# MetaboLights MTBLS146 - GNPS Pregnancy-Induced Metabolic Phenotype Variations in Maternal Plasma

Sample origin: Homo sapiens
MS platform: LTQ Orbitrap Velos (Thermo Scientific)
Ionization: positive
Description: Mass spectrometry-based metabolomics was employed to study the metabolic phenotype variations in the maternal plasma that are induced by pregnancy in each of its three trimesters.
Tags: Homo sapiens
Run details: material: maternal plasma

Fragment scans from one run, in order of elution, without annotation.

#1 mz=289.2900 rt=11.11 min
S (over 50%): 106.1354
M (10 to 50%): 88.1106
W (up to 10%): 107.1070; 271.3293

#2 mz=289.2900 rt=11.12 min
S (over 50%): 106.1153
M (10 to 50%): 88.1115
W (up to 10%): 89.1060; 102.1376; 107.0919

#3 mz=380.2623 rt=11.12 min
S (over 50%): 210.0893
M (10 to 50%): 181.0580; 209.1091
W (up to 10%): 135.0165; 138.9942; 153.0419; 167.0688; 211.0780; 279.2712; 280.2746

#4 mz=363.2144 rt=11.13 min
S (over 50%): 309.3029; 327.2695; 345.3177
M (10 to 50%): 121.0948; 251.1834; 267.2402; 269.2459; 281.2447; 291.2498; 297.2751
W (up to 10%): 241.2112; 249.1976; 299.2662; 315.2741

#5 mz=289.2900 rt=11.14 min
S (over 50%): 107.1353

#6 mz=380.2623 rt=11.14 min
S (over 50%): 210.0652
M (10 to 50%): 181.0291; 209.0936
W (up to 10%): 135.0004; 138.9768; 153.0337; 167.0177; 210.9915; 279.2167; 280.1967

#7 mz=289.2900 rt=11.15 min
S (over 50%): 106.1246
W (up to 10%): 107.1381

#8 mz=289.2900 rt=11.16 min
S (over 50%): 107.0970
W (up to 10%): 103.1199; 257.0659

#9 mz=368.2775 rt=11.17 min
S (over 50%): 189.1685
M (10 to 50%): 123.1577; 133.1309; 147.1609; 157.0782; 207.2173; 309.3029
W (up to 10%): 137.1166; 144.1571; 151.1308; 161.1858; 163.1584; 165.1651; 253.3126

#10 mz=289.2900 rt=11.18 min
S (over 50%): 100.1179; 161.2099; 187.1815; 213.1263; 216.2459; 234.1867
M (10 to 50%): 109.0441; 172.1299; 188.1499; 204.2144; 232.2733; 238.7700; 241.2342

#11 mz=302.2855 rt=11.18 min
S (over 50%): 201.1786
M (10 to 50%): 104.1407; 132.1605; 173.1825; 183.1979; 202.1744; 285.2802
W (up to 10%): 103.1411; 141.1777; 150.1452; 155.1927; 158.2067; 220.2607; 228.2646

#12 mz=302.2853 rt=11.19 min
S (over 50%): 201.1732
M (10 to 50%): 104.1361; 132.1237; 173.1931; 183.1922; 202.1692; 246.3004; 285.2424
W (up to 10%): 115.1108; 131.1356; 155.1382; 219.2024; 220.2071; 228.2867

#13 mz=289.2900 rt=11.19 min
S (over 50%): 189.1274; 215.2626
M (10 to 50%): 117.1532; 130.9575; 176.0746; 217.0839; 232.2195; 241.2483; 246.1422; 257.0979; 272.7249

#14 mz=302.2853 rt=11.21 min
S (over 50%): 201.1290
M (10 to 50%): 104.0994; 132.1199; 173.1269; 183.1356; 202.1578; 246.2500; 285.1992
W (up to 10%): 131.1479; 155.1325; 158.1482; 219.1538; 220.2038; 228.2775

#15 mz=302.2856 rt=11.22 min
S (over 50%): 132.0818; 201.1188
M (10 to 50%): 104.0904; 131.0964; 173.1620; 183.1478; 202.1250; 228.2234; 246.2612; 285.2692
W (up to 10%): 103.0895; 158.1141; 176.1364; 220.1775

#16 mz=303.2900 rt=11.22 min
S (over 50%): 132.1504; 201.1961; 202.1734
M (10 to 50%): 158.1994; 173.1968; 176.1903; 183.1980
W (up to 10%): 133.1255; 150.1367; 155.1738; 159.1838; 184.2055; 203.1667; 228.2867

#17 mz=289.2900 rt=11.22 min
S (over 50%): 202.1704; 271.9912
M (10 to 50%): 118.1411; 189.2180; 201.2374; 219.1940; 257.2088; 261.1718
W (up to 10%): 115.1283; 183.2381; 206.1550; 220.2285; 259.1624; 273.2651

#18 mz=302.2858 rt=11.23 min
S (over 50%): 132.1000; 201.1443
M (10 to 50%): 103.0850; 104.0827; 131.1277; 158.1498; 173.1337; 183.1591; 202.1397; 228.2331; 246.2791; 285.2472
W (up to 10%): 155.1507; 176.1501

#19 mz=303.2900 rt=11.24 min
S (over 50%): 132.1240; 201.1605
M (10 to 50%): 131.1636; 158.1689; 173.1352; 176.1485; 183.1387; 202.1270; 246.2624
W (up to 10%): 133.0883; 150.1266; 159.1177; 184.1469; 228.2501

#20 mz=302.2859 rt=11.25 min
S (over 50%): 132.0809; 201.1493
M (10 to 50%): 103.1002; 104.1090; 131.0846; 158.1309; 173.1434; 176.1602; 183.1227; 202.1532; 246.2742
W (up to 10%): 150.1076; 228.2469; 285.1181

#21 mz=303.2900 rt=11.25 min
S (over 50%): 132.1141; 201.1277
M (10 to 50%): 104.1185; 131.1635; 133.1034; 158.1440; 176.1436; 183.1525; 202.1233; 246.2824
W (up to 10%): 150.1143; 173.1310; 203.1382; 228.2488

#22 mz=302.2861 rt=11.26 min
S (over 50%): 132.1026; 201.1552
M (10 to 50%): 103.1175; 104.1042; 131.1340; 158.1817; 176.1466; 183.1611; 202.1369; 246.2820
W (up to 10%): 141.1136; 150.1076; 155.1110; 173.1421

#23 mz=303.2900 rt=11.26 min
S (over 50%): 132.0978; 201.1265
M (10 to 50%): 103.1171; 104.1246; 131.1188; 133.0765; 158.1466; 176.1153; 183.1198; 202.1173
W (up to 10%): 150.0808; 173.1478; 203.1321; 246.2192

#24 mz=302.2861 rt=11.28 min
S (over 50%): 132.0947; 201.1421
M (10 to 50%): 103.1039; 104.0734; 131.1176; 158.1357; 173.1273; 176.1310; 183.1307; 202.1441; 246.2859
W (up to 10%): 150.0938; 170.1839; 228.1755

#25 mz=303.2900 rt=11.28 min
S (over 50%): 132.1359
M (10 to 50%): 104.1428; 131.1635; 133.1215; 158.1523; 176.1513; 201.1749; 202.1613
W (up to 10%): 150.1514; 159.1572; 173.1788; 183.1406; 228.2584; 246.2784

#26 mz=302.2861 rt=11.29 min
S (over 50%): 132.0771; 201.1271
M (10 to 50%): 103.0874; 104.0544; 131.0921; 150.0842; 158.1200; 176.1370; 183.1043; 202.1421; 246.2509
W (up to 10%): 173.1352; 228.1662; 284.3316

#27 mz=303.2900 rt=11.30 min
S (over 50%): 132.1240
M (10 to 50%): 104.1346; 131.1599; 133.1053; 158.1509; 176.1726; 201.1725; 202.1862
W (up to 10%): 150.1421; 173.1382; 183.1733; 184.1694; 203.1656; 246.2862

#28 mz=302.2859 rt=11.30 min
S (over 50%): 132.0993; 201.1633
M (10 to 50%): 103.0972; 104.0767; 131.1074; 158.1407; 173.1564; 176.1583; 183.1294; 202.1472; 246.2492
W (up to 10%): 150.0943; 228.1925; 284.3379

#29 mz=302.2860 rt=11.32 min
S (over 50%): 132.1207; 201.1313
M (10 to 50%): 103.1114; 104.1174; 131.1351; 158.1697; 176.1576; 183.1708; 202.1649
W (up to 10%): 150.1204; 173.1380; 214.2129; 220.2707; 228.2726

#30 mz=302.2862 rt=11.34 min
S (over 50%): 132.0770; 201.1413; 202.1268
M (10 to 50%): 103.0855; 104.0823; 131.0961; 158.1446; 173.1288; 176.1275; 183.1336; 214.1612; 246.2838
W (up to 10%): 228.1824; 284.3054
